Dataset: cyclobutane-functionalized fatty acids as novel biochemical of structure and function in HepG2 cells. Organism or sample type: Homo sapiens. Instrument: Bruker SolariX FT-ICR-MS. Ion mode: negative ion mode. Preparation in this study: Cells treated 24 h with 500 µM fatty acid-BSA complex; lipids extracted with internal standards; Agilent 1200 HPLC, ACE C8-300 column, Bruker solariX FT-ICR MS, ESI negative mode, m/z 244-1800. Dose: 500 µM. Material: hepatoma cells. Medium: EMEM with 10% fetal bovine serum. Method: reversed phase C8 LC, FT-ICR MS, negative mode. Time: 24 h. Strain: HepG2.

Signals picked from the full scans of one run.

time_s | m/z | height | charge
2782 | 807.575 | 2.0e5 | -
2885 | 671.068 | 1.8e5 | -
2921 | 807.575 | 2.0e5 | -
2933 | 768.537 | 1.6e5 | -
2950 | 826.538 | 1.7e5 | -
2988 | 1453.943 | 1.5e5 | 1
3031 | 832.589 | 1.6e5 | -
3048 | 1453.943 | 1.7e5 | -
3055 | 1427.928 | 3.3e5 | -
3061 | 1454.947 | 1.8e5 | -
3064 | 1428.932 | 3.1e5 | -
3065 | 742.522 | 2.1e5 | 1
3066 | 832.572 | 2.0e5 | -
3070 | 870.524 | 2.2e5 | -
3071 | 768.536 | 2.1e5 | -
3073 | 858.601 | 2.0e5 | -
3073 | 1429.934 | 1.7e5 | -
3074 | 776.526 | 1.0e6 | -
3074 | 898.554 | 2.4e5 | -
3074 | 844.510 | 1.9e5 | -
3074 | 896.538 | 1.8e5 | -
3074 | 830.570 | 1.9e6 | 1
3074 | 856.585 | 4.2e5 | 1
3074 | 966.536 | 1.6e5 | -
3075 | 874.555 | 1.8e5 | -
3076 | 777.529 | 5.2e5 | 1
3076 | 857.652 | 3.5e5 | -
3077 | 854.568 | 5.0e5 | -
3077 | 750.512 | 4.3e5 | -
3079 | 878.567 | 2.5e5 | -
3079 | 882.598 | 1.6e5 | -
3080 | 802.540 | 1.1e6 | -
3080 | 829.558 | 6.9e5 | -
3081 | 855.572 | 2.8e5 | -
3081 | 836.500 | 2.5e5 | 1
3083 | 803.544 | 6.3e5 | -
3084 | 828.555 | 1.4e6 | -
3085 | 832.588 | 4.0e5 | 1
3085 | 826.538 | 4.0e5 | -
3085 | 751.515 | 2.2e5 | -
3086 | 806.571 | 1.3e6 | -
3087 | 750.567 | 4.4e5 | 1
3090 | 807.575 | 7.5e5 | 1
3090 | 831.638 | 2.0e5 | -
3091 | 858.655 | 1.9e5 | -
3092 | 747.548 | 1.9e5 | 1
3092 | 803.608 | 1.7e5 | -
3093 | 749.564 | 8.9e5 | -
3093 | 804.559 | 1.9e5 | -
3095 | 827.542 | 2.3e5 | -
3096 | 827.083 | 2.1e5 | -
3097 | 790.541 | 2.4e5 | 1
3112 | 194.927 | 1.9e5 | -
3114 | 671.068 | 2.0e5 | -
3122 | 981.098 | 1.8e5 | -
3204 | 981.100 | 1.6e5 | -
3214 | 981.098 | 1.6e5 | -
